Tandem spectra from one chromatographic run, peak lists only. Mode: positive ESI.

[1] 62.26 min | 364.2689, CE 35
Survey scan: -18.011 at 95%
peak_mz | 112.887 | 156.809 | 192.791 | 195.118 | 287.178 | 298.890 | 303.734 | 322.149 | 328.307 | 329.283 | 337.080 | 346.389 | 347.240 | 352.150
Abundance | 20 | 19 | 25 | 13 | 21 | 14 | 14 | 38 | 13 | 17 | 43 | 100 | 69 | 31

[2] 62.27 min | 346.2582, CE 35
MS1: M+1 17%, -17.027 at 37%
peak_mz | 130.014 | 150.913 | 161.104 | 162.993 | 196.969 | 264.938 | 280.954 | 283.164 | 289.337 | 293.287 | 297.165 | 298.817 | 310.330 | 317.202
Abundance | 15 | 54 | 53 | 47 | 37 | 26 | 17 | 31 | 32 | 100 | 51 | 10 | 35 | 20

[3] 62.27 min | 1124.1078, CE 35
peak_mz | 384.988 | 880.345 | 992.349 | 1000.529 | 1094.455 | 1105.894 | 1113.410 | 1124.111
Abundance | 23 | 100 | 14 | 94 | 25 | 35 | 10 | 19

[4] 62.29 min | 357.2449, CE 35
peak_mz | 245.270 | 263.250 | 311.268 | 316.024 | 321.277 | 339.211
Abundance | 4 | 5 | 4 | 7 | 6 | 100

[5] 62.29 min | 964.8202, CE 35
peak_mz | 645.199 | 831.793
Abundance | 100 | 43

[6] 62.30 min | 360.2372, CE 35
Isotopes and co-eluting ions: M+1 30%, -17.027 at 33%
peak_mz | 192.837 | 207.037 | 235.121 | 271.196 | 275.340 | 279.175 | 289.114 | 297.261 | 307.167 | 311.079 | 319.176 | 324.839 | 342.382 | 343.302
Abundance | 13 | 31 | 13 | 23 | 23 | 13 | 21 | 18 | 16 | 19 | 20 | 52 | 100 | 57

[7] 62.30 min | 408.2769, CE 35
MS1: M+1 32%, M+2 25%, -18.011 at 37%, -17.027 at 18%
peak_mz | 145.117 | 169.104 | 223.221 | 240.998 | 281.346 | 337.342 | 355.179 | 358.908 | 362.839 | 366.664 | 373.989 | 376.204 | 390.476 | 391.345
Abundance | 17 | 9 | 12 | 10 | 8 | 17 | 9 | 9 | 28 | 8 | 7 | 10 | 100 | 73

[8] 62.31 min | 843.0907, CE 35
peak_mz | 645.024 | 718.524 | 783.842 | 798.286
Abundance | 100 | 47 | 67 | 54

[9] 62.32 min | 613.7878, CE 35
peak_mz | 473.425 | 578.763 | 595.083
Abundance | 28 | 23 | 100

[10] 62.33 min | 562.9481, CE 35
peak_mz | 156.939 | 294.941 | 326.663 | 364.796 | 414.372 | 473.298 | 522.334 | 526.579 | 530.312 | 544.041 | 545.326
Abundance | 19 | 27 | 19 | 51 | 24 | 39 | 11 | 40 | 53 | 17 | 100

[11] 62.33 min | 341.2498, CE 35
peak_mz | 152.949 | 295.009 | 305.341 | 323.140
Abundance | 19 | 33 | 6 | 100

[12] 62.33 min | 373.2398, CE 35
peak_mz | 164.889 | 283.144 | 294.973 | 326.973 | 337.256 | 342.081 | 355.175
Abundance | 5 | 28 | 6 | 7 | 6 | 28 | 100

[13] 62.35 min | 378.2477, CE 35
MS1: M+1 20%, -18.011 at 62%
peak_mz | 113.005 | 137.043 | 144.836 | 152.969 | 169.130 | 249.120 | 288.683 | 293.215 | 311.254 | 336.980 | 342.945 | 360.276 | 361.013 | 361.907
Abundance | 10 | 17 | 31 | 13 | 12 | 17 | 38 | 10 | 14 | 13 | 62 | 87 | 100 | 16

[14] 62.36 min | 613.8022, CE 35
peak_mz | 418.258 | 449.546 | 452.125 | 567.183 | 570.091 | 572.829
Abundance | 56 | 100 | 24 | 24 | 28 | 30

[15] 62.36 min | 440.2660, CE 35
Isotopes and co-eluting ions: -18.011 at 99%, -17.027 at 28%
peak_mz | 134.100 | 263.263 | 277.224 | 360.349 | 365.208 | 401.135 | 405.052 | 422.228 | 423.339
Abundance | 40 | 19 | 42 | 30 | 19 | 13 | 63 | 100 | 53

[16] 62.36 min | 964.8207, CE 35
peak_mz | 306.533 | 422.702
Abundance | 100 | 86

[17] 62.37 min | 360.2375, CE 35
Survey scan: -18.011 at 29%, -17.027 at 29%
peak_mz | 137.015 | 148.911 | 209.083 | 211.137 | 257.155 | 261.021 | 271.306 | 289.270 | 310.979 | 313.850 | 323.871 | 325.004 | 329.050 | 341.815
Abundance | 35 | 27 | 82 | 33 | 32 | 31 | 31 | 65 | 40 | 32 | 31 | 100 | 76 | 43

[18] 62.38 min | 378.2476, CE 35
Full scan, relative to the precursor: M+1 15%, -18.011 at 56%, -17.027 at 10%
peak_mz | 111.069 | 137.085 | 141.059 | 144.054 | 163.167 | 199.064 | 203.132 | 289.094 | 291.266 | 329.031 | 342.397 | 343.043 | 360.277 | 361.178
Abundance | 14 | 15 | 14 | 13 | 12 | 13 | 15 | 25 | 12 | 12 | 27 | 27 | 34 | 100

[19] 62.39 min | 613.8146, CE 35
peak_mz | 354.140 | 362.243 | 451.087
Abundance | 100 | 35 | 29

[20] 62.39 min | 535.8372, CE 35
peak_mz | 177.085 | 253.060 | 255.023 | 348.431 | 411.898 | 453.970 | 463.932 | 488.839 | 493.859 | 517.237
Abundance | 100 | 87 | 67 | 31 | 32 | 41 | 41 | 23 | 20 | 38

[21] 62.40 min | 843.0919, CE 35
peak_mz | 442.846
Abundance | 100

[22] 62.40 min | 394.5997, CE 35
peak_mz | 235.152 | 261.052 | 293.263 | 297.235 | 345.205 | 372.211 | 376.307 | 377.443
Abundance | 10 | 29 | 54 | 48 | 56 | 100 | 14 | 53

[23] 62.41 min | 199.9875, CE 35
peak_mz | 158.880
Abundance | 100

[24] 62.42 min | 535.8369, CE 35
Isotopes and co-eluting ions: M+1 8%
peak_mz | 294.053 | 312.873 | 341.263 | 355.419 | 378.012 | 402.118 | 424.285 | 468.236 | 480.948 | 500.050 | 503.081 | 518.104 | 519.172 | 528.903
Abundance | 23 | 38 | 96 | 29 | 87 | 40 | 86 | 46 | 31 | 71 | 47 | 75 | 100 | 81

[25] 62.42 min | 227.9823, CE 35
peak_mz | 186.929 | 209.221 | 211.031
Abundance | 100 | 2 | 3

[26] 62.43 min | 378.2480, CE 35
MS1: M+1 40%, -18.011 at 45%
peak_mz | 120.917 | 128.937 | 147.071 | 148.988 | 173.186 | 182.944 | 234.193 | 249.311 | 285.923 | 325.035 | 337.332 | 360.223 | 361.110 | 366.706
Abundance | 13 | 9 | 11 | 39 | 9 | 29 | 9 | 14 | 11 | 9 | 16 | 83 | 100 | 18

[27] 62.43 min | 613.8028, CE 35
peak_mz | 484.284
Abundance | 100

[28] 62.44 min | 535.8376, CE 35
peak_mz | 199.192 | 266.916 | 378.008 | 423.944 | 491.058 | 494.331 | 503.224 | 517.485
Abundance | 100 | 88 | 94 | 42 | 42 | 91 | 27 | 45

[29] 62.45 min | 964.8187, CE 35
peak_mz | 369.899 | 486.662 | 784.053 | 811.242 | 858.856 | 919.272 | 924.597 | 944.090
Abundance | 17 | 13 | 100 | 11 | 17 | 12 | 43 | 25

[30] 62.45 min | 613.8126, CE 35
peak_mz | 413.289 | 441.260 | 567.693 | 577.447 | 596.482
Abundance | 25 | 55 | 68 | 100 | 21

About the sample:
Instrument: LTQ-FT (Thermo Fisher Scientific)
This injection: a blank or control run
Title: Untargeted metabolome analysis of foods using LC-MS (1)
